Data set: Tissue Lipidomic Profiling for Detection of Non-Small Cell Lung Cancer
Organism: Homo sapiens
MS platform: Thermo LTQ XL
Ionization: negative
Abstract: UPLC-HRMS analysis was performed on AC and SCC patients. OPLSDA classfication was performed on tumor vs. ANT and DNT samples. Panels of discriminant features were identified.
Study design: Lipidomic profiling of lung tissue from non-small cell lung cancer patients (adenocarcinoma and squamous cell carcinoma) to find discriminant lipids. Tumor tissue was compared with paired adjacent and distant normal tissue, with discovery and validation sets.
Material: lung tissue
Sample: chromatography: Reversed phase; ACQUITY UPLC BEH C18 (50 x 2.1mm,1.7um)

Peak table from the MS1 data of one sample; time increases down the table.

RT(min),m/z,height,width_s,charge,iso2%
7.40,854.5523,8.7e4,15,-,-
7.42,791.5397,2.8e5,16,-,-
7.42,145.6282,1.8e5,10,-,-
7.42,790.4998,1.8e5,14,-,-
7.42,180.8801,9.9e4,24,-,-
7.42,626.4989,8.7e4,8,-,-
7.42,173.9932,7.1e4,21,-,-
7.44,626.5354,1.8e5,10,-,-
7.44,826.5956,8.5e4,14,-,-
7.46,158.9739,9.8e4,23,-,-
7.47,579.5092,1.2e5,15,-,-
7.51,180.6293,2.2e5,23,-,-
7.51,722.5983,2.0e5,17,-,-
7.53,722.4090,1.3e5,13,-,-
7.53,176.0087,1.3e5,5,-,-
7.53,165.0396,7.2e4,9,-,-
7.55,778.4643,1.4e5,24,-,-
7.55,769.5325,8.4e4,8,-,-
7.59,822.5862,2.4e5,14,1,-
7.59,194.8920,8.7e4,20,-,-
7.59,187.1331,7.9e4,30,-,-
7.61,775.4749,1.1e5,9,-,-
7.61,139.0055,8.7e4,8,-,-
7.63,719.5406,3.2e5,16,1,-
7.63,194.6412,1.6e5,22,-,-
7.63,768.5348,1.6e5,20,-,-
7.65,779.4877,1.9e5,14,-,-
7.65,748.5983,1.7e5,14,-,-
7.67,676.5131,3.1e5,18,1,-
7.67,598.4960,2.1e5,10,-,-
7.67,161.0440,8.7e4,7,-,-
7.67,231.9307,8.6e4,12,-,-
7.67,193.8884,7.8e4,10,-,-
7.67,719.4858,7.3e4,30,-,-
7.67,703.5112,6.8e4,17,-,-
7.69,769.5020,4.4e5,12,1,-
7.69,672.4958,3.5e5,22,1,-
7.69,846.5460,2.8e5,25,-,-
7.69,747.5692,1.6e5,9,-,-
7.69,734.4995,7.3e4,10,-,-
7.69,625.5163,6.9e4,15,-,-
7.70,821.5567,2.6e5,13,-,-
7.70,897.5853,2.3e5,21,-,-
7.70,759.5183,1.0e5,33,-,-
7.70,203.1373,1.0e5,13,-,-
7.72,770.5330,4.5e5,21,-,-
7.72,849.6054,9.9e4,10,-,-
7.72,255.2321,8.6e4,13,-,-
7.74,201.1451,1.4e5,24,-,-
7.74,778.4979,1.4e5,30,-,-
7.76,201.3960,8.2e4,16,-,-
7.80,744.5535,4.6e5,24,1,-
7.80,701.5130,3.5e5,15,1,-
7.80,715.5747,1.3e5,30,-,-
7.80,702.5434,1.3e5,15,-,-
7.80,758.5327,7.3e4,5,-,-
7.80,151.0134,4.9e4,10,-,-
7.82,848.6030,1.3e5,20,-,-
7.82,774.9430,1.3e5,18,-,-
7.82,161.9930,8.0e4,7,-,-
7.82,169.0856,7.5e4,37,-,-
7.82,115.9188,6.4e4,12,-,-
7.84,875.5638,2.3e5,23,1,-
7.84,754.5349,1.3e5,7,-,-
7.84,878.5894,1.0e5,17,-,-
7.86,772.5510,4.9e5,14,-,-
7.86,796.5473,4.8e5,10,-,-
7.86,716.5141,9.1e4,16,-,-
7.88,847.5709,2.3e5,21,-,-
7.88,716.5780,7.6e4,7,-,-
7.88,101.5098,7.2e4,17,-,-
7.90,828.6309,2.5e5,16,-,-
7.90,660.5565,7.7e4,10,-,-
7.92,822.5619,1.9e5,13,-,-
7.92,826.5965,1.7e5,13,-,-
7.92,129.0541,5.8e4,15,-,-
7.94,537.5063,8.6e4,8,-,-
7.94,182.0174,5.9e4,9,-,-
7.96,122.0231,8.5e4,60,-,-
7.96,730.5289,8.3e4,13,-,-
7.97,827.6274,3.9e5,18,-,-
7.97,581.5251,3.4e5,21,-,-
7.97,883.5330,1.1e5,28,-,-
7.97,169.9982,7.5e4,22,-,-
7.97,758.4979,7.2e4,25,-,-
7.97,906.6210,7.0e4,13,-,-
7.97,233.1536,6.2e4,8,-,-
7.97,698.9097,6.1e4,8,-,-
7.99,746.5077,2.9e5,20,-,-
7.99,813.5804,1.9e5,10,-,-
7.99,821.5284,1.3e5,13,-,-
7.99,129.0177,9.7e4,58,-,-
7.99,860.5364,6.2e4,35,-,-
7.99,176.9927,4.3e4,9,-,-
8.01,649.5125,1.4e5,21,-,-
8.01,775.4484,1.3e5,8,-,-
8.01,211.0354,9.3e4,39,-,-
8.01,842.5701,7.8e4,8,-,-
8.01,720.4928,7.0e4,9,-,-
8.01,197.0092,4.4e4,12,-,-
8.01,785.5136,4.0e4,8,-,-
8.03,728.5558,8.3e4,13,-,-
8.03,879.5929,7.6e4,21,-,-
8.05,874.6164,1.7e5,15,-,-
8.05,795.5158,9.4e4,31,-,-
8.05,188.0200,5.6e4,10,-,-
8.05,131.0333,5.0e4,7,-,-
8.05,117.0176,3.9e4,14,-,-
8.07,133.0126,3.0e5,54,-,-
8.07,160.0138,6.7e4,17,-,-
8.07,836.5814,6.0e4,8,-,-
8.07,281.2478,5.5e4,23,-,-
8.09,853.5788,8.4e4,36,-,-
8.11,825.5645,1.9e5,14,-,-
8.11,928.5905,1.2e5,24,-,-
8.11,745.5001,1.1e5,30,-,-
8.11,139.0054,9.2e4,15,-,-
8.11,159.0297,6.1e4,31,-,-
8.11,796.5167,5.6e4,12,-,-
8.11,730.5321,4.4e4,8,-,-
8.13,770.5693,4.5e5,18,-,-
8.13,727.5320,2.1e5,27,-,-
8.13,758.5331,1.6e5,30,-,-
8.13,207.6491,1.3e5,23,-,-
8.13,857.5179,8.3e4,31,-,-
8.13,227.0199,5.2e4,17,-,-
8.13,869.5555,4.3e4,5,-,-
8.15,160.9978,1.8e5,48,-,-
8.15,538.5186,8.4e4,18,-,-
8.15,126.0010,7.1e4,21,-,-
8.15,829.6334,5.9e4,7,-,-
8.15,113.0228,4.6e4,15,-,-
8.15,874.5789,4.2e4,9,-,-
8.17,701.5321,2.3e5,21,-,-
8.17,698.9096,6.9e4,18,-,-
8.17,207.9000,6.1e4,21,-,-
8.17,218.0098,4.9e4,13,-,-
8.17,732.5540,4.3e4,6,-,-
8.19,898.5784,3.2e5,20,1,-
8.19,820.5606,1.8e5,16,-,-
8.19,789.5826,7.3e4,10,-,-
8.19,171.0650,4.8e4,18,-,-
8.20,764.5537,1.5e5,12,-,-
8.20,809.5688,1.1e5,36,-,-
8.20,929.5938,7.8e4,24,-,-
8.20,875.6199,7.4e4,22,-,-
8.20,186.1121,5.1e4,8,-,-
8.20,127.0133,3.3e4,10,-,-
8.22,771.5706,2.5e5,13,-,-
8.22,859.6151,6.8e4,12,-,-
8.22,842.5772,4.5e4,9,-,-
8.24,601.5155,1.7e5,18,-,-
8.24,575.4995,1.2e5,17,-,-
8.24,210.0045,1.2e5,66,-,-
8.24,157.0493,7.4e4,8,-,-
8.24,901.5803,6.9e4,15,-,-
8.24,790.6131,4.5e4,13,-,-
8.24,117.0540,3.8e4,8,-,-
8.26,576.4927,9.5e4,13,-,-
8.26,144.0188,8.0e4,16,-,-
8.26,660.5562,7.7e4,18,-,-
8.26,201.9882,6.5e4,33,-,-
8.26,215.8927,5.3e4,12,-,-
8.26,765.5592,4.7e4,14,-,-
8.26,221.0236,4.6e4,10,-,-
8.28,854.6451,3.4e5,21,1,-
8.28,151.0134,7.7e4,40,-,-
8.28,686.5720,7.7e4,8,-,-
8.28,883.6226,6.3e4,9,-,-
8.28,115.9191,4.4e4,9,-,-
8.30,574.4964,2.2e5,21,-,-
8.30,176.0088,1.0e5,41,-,-
8.30,802.5943,8.9e4,14,-,-
8.30,132.8662,8.7e4,28,-,-
8.30,141.0191,8.0e4,46,-,-
8.30,865.6131,7.3e4,35,-,-
8.30,158.0345,5.2e4,15,-,-
8.30,194.0095,4.7e4,12,-,-
8.30,134.8636,4.5e4,13,-,-
8.32,161.0441,8.3e4,47,-,-
8.32,811.5681,7.6e4,31,-,-
8.32,146.0344,6.4e4,37,-,-
8.32,171.1012,4.8e4,12,-,-
8.32,116.0337,4.8e4,8,-,-
8.34,841.6145,3.7e5,20,1,-
8.34,161.0090,1.1e5,52,-,-
8.34,255.2321,7.2e4,15,-,-
8.34,192.0217,6.4e4,9,-,-
8.34,687.5154,4.3e4,6,-,-
8.34,173.0083,4.1e4,9,-,-
8.34,163.0023,3.7e4,13,-,-
8.34,101.0228,3.7e4,12,-,-
8.36,759.5161,1.8e5,10,-,-
8.36,183.0298,1.1e5,66,-,-
8.36,786.5630,7.9e4,30,-,-
8.36,602.5181,7.6e4,21,-,-
8.36,204.9558,4.9e4,17,-,-
8.38,177.0040,7.4e4,53,-,-
8.38,600.5016,6.8e4,12,-,-
8.38,148.0137,6.3e4,45,-,-
8.38,123.9005,6.0e4,16,-,-
8.38,228.0152,5.0e4,17,-,-
8.38,184.0139,4.6e4,16,-,-
8.40,135.0184,5.1e4,10,-,-
8.40,313.2377,3.7e4,8,-,-
8.42,151.9973,7.2e4,54,-,-
8.42,142.0494,6.1e4,12,-,-
8.42,155.0083,5.8e4,37,-,-
8.42,138.0082,4.8e4,14,-,-
8.42,231.9989,4.0e4,14,-,-
8.42,121.0391,3.7e4,9,-,-
8.44,824.6242,1.0e5,20,-,-
8.44,188.0201,5.7e4,16,-,-
8.44,125.0228,5.2e4,16,-,-
8.44,150.0011,4.9e4,14,-,-
8.44,186.1121,4.8e4,12,-,-
8.45,866.6258,3.0e5,23,1,-
8.45,739.5387,1.3e5,43,-,-
8.45,242.1753,8.0e4,33,-,-
8.45,664.5115,6.8e4,10,-,-
8.45,185.0806,4.1e4,13,-,-
8.47,207.9988,1.2e5,29,-,-
8.47,222.0146,1.1e5,23,-,-
8.47,727.5467,9.4e4,13,-,-
8.47,628.5510,9.2e4,12,-,-
8.47,271.2272,7.2e4,46,-,-
8.47,196.9830,7.1e4,59,-,-
8.47,163.0135,5.6e4,21,-,-
8.47,135.0014,4.4e4,18,-,-
8.49,129.0541,1.0e5,23,-,-
8.49,159.0015,6.2e4,14,-,-
8.49,825.6289,5.7e4,9,-,-
8.49,130.0493,4.9e4,16,-,-
8.51,586.4960,1.1e5,14,-,-
8.51,158.0344,4.8e4,12,-,-
8.53,813.5269,4.6e5,18,-,-
8.53,747.5646,2.4e5,54,-,-
8.53,686.5118,1.1e5,31,-,-
8.53,779.6191,1.1e5,12,-,-
8.53,225.0605,8.6e4,31,-,-
8.53,146.0232,7.4e4,55,-,-
8.53,613.5156,6.8e4,17,-,-
8.53,686.5710,6.7e4,8,-,-
8.53,170.0093,4.4e4,5,-,-
8.55,121.0027,4.7e5,138,-,-
8.55,229.0244,9.1e4,59,-,-
8.55,765.5749,8.9e4,16,-,-
8.55,182.0175,8.6e4,13,-,-
8.57,702.5431,8.2e4,10,-,-
8.59,185.9932,2.5e5,323,-,-
8.59,119.0064,1.3e5,26,-,-
8.59,116.0238,1.3e5,9,-,-
8.59,191.6358,1.1e5,23,-,-
8.59,692.5130,1.0e5,16,-,-
8.59,132.0187,9.8e4,33,-,-
8.59,815.5296,6.5e4,12,-,-
8.59,193.8884,5.4e4,18,-,-
8.59,191.8866,5.2e4,13,-,-
8.59,135.0183,4.8e4,7,-,-
8.63,192.0217,7.2e4,9,-,-
8.63,297.2427,7.1e4,22,-,-
8.65,775.4750,1.1e5,23,-,-
8.65,116.0337,6.3e4,14,-,-
8.65,234.0145,6.2e4,6,-,-
8.65,143.0698,5.7e4,10,-,-
8.68,766.4781,1.1e5,20,-,-
8.68,581.5252,5.7e4,9,-,-
8.68,749.5804,5.0e4,8,-,-
8.70,224.0203,1.1e5,78,-,-
8.70,208.0253,7.8e4,40,-,-
8.70,197.6388,4.3e4,14,-,-
8.72,849.5465,8.1e4,24,-,-
8.72,265.1472,6.8e4,38,-,-
8.74,859.6147,1.5e5,20,-,-
8.74,213.0042,7.1e4,40,-,-
8.76,891.5858,1.7e5,52,-,-
8.76,796.5841,8.8e4,14,-,-
8.76,686.5713,8.8e4,8,-,-
8.76,180.0300,7.5e4,53,-,-
8.76,204.0038,7.4e4,20,-,-
8.76,171.1013,4.3e4,9,-,-
8.78,271.2271,6.0e4,6,-,-
8.80,727.5471,1.4e5,14,-,-
8.80,622.5407,9.4e4,23,-,-
8.80,188.0200,7.3e4,13,-,-
8.82,904.5141,1.1e5,31,-,-
8.82,158.0807,9.1e4,88,-,-
8.82,116.0337,8.0e4,20,-,-
8.82,854.6445,7.5e4,8,-,-
8.82,628.5509,6.8e4,9,-,-
8.82,789.1511,6.1e4,10,-,-
8.84,890.5827,5.3e5,51,-,-
8.84,801.5632,3.3e5,41,-,-
8.84,788.4469,2.8e5,38,-,-
8.84,702.5121,1.4e5,23,-,-
8.84,851.5650,1.3e5,18,-,-
8.84,842.6490,1.0e5,17,-,-
8.84,586.4969,7.0e4,10,-,-
8.86,197.3881,1.3e5,40,-,-
8.86,201.9881,9.5e4,16,-,-
8.86,176.9928,8.8e4,69,-,-
8.86,912.5701,8.5e4,9,-,-
8.88,759.5170,1.1e5,16,-,-
8.88,868.6038,8.5e4,13,-,-
8.88,129.0541,7.3e4,29,-,-
8.90,789.6099,3.8e5,18,-,-
8.90,775.6017,2.4e5,47,1,-
8.90,841.6444,1.8e5,14,-,-
8.90,789.4500,1.2e5,38,-,-
8.90,784.9558,1.1e5,18,-,-
8.90,121.9979,8.2e4,39,-,-
8.90,812.5797,7.3e4,27,-,-
8.91,197.1374,3.0e5,39,-,-
8.91,701.5091,2.2e5,17,-,-
8.91,900.6046,1.5e5,24,-,-
8.93,231.9306,3.9e5,18,-,-
8.93,169.0142,2.2e5,332,-,-
8.93,750.6133,8.7e4,7,-,-
8.93,730.5729,7.3e4,23,-,-
8.95,789.6212,1.9e5,23,-,-
8.95,671.4653,1.1e5,20,-,-
8.95,817.5705,1.1e5,55,-,-
8.97,712.5268,4.2e5,23,-,-
8.97,747.5663,1.7e5,18,-,-
8.97,169.9982,6.7e4,28,-,-
8.97,182.0175,6.0e4,10,-,-
8.97,209.0091,5.2e4,24,-,-
8.97,144.0651,4.9e4,14,-,-
8.97,166.0144,3.8e4,12,-,-
8.99,745.5022,1.1e5,18,-,-
8.99,173.9931,8.0e4,120,-,-
9.01,187.6370,5.7e4,9,-,-
9.03,899.6012,2.2e5,23,-,-
9.03,713.5316,2.0e5,29,-,-
9.03,912.5979,1.3e5,7,-,-
9.03,767.5841,9.8e4,10,-,-
9.03,750.4726,9.1e4,14,-,-
9.03,161.0441,8.3e4,38,-,-
9.05,283.2634,1.3e5,8,-,-
9.05,185.6358,7.4e4,18,-,-
9.05,872.5711,6.9e4,24,-,-
9.05,794.5818,6.4e4,9,-,-
9.07,739.5456,1.4e5,23,-,-
9.07,141.0191,8.5e4,23,-,-
9.07,777.6138,6.8e4,13,-,-
9.07,738.5069,5.9e4,50,-,-
9.07,789.1479,4.9e4,16,-,-
9.09,867.6300,1.8e5,24,-,-
9.09,873.5828,1.3e5,15,-,-
9.11,873.6693,3.0e5,22,-,-
9.11,192.0218,6.8e4,46,-,-
9.11,157.0492,5.6e4,25,-,-
9.11,173.0082,4.3e4,30,-,-
9.13,133.9980,4.4e5,12,-,-
9.13,856.5369,5.4e4,16,-,-
9.13,163.0022,3.9e4,8,-,-
9.15,609.5285,5.5e4,27,-,-
9.15,113.0227,5.2e4,27,-,-
9.16,866.6268,3.5e5,28,-,-
9.16,313.2378,5.0e4,55,-,-
9.16,213.9883,4.9e4,16,-,-
9.18,874.6731,1.5e5,28,-,-
9.18,855.6580,8.7e4,27,1,-
9.18,204.0038,8.1e4,15,-,-
9.18,854.6377,5.7e4,14,-,-
9.18,796.5836,4.5e4,9,-,-
9.18,882.5843,4.4e4,15,-,-
9.18,149.9753,3.5e4,16,-,-
9.20,146.0344,4.6e4,29,-,-
9.22,148.9977,4.2e5,126,-,-
9.22,203.0198,1.4e5,27,-,-
9.22,207.9988,9.4e4,36,-,-
9.22,850.5546,6.3e4,17,-,-
9.22,810.5635,6.2e4,30,-,-
9.22,201.9882,5.8e4,23,-,-
9.22,622.5415,4.8e4,14,-,-
9.22,194.0095,3.7e4,6,-,-
9.24,892.6420,1.2e5,23,-,-
9.24,179.0084,9.9e4,41,-,-
9.24,171.1013,7.1e4,57,-,-
9.24,847.6522,7.0e4,15,-,-
9.24,204.9879,5.5e4,33,-,-
9.24,109.9979,5.1e4,10,-,-
9.24,801.6116,4.8e4,13,-,-
9.24,875.6782,4.3e4,12,-,-
9.24,117.0178,4.0e4,21,-,-
9.24,134.0344,2.7e4,9,-,-
9.26,594.5452,8.9e4,20,1,-
9.26,116.0337,6.9e4,13,-,-
9.26,151.0134,6.3e4,36,-,-
9.26,853.5763,6.2e4,13,-,-
9.28,269.2115,6.8e4,59,-,-
9.28,833.5185,5.1e4,12,-,-
9.28,846.6122,4.8e4,17,-,-
9.30,893.6465,7.5e4,23,-,-
9.30,204.9559,5.1e4,35,-,-
9.30,697.4810,4.9e4,12,-,-
9.30,157.0855,4.3e4,17,-,-
9.30,150.9900,4.2e4,15,-,-
9.30,749.5729,4.1e4,14,-,-
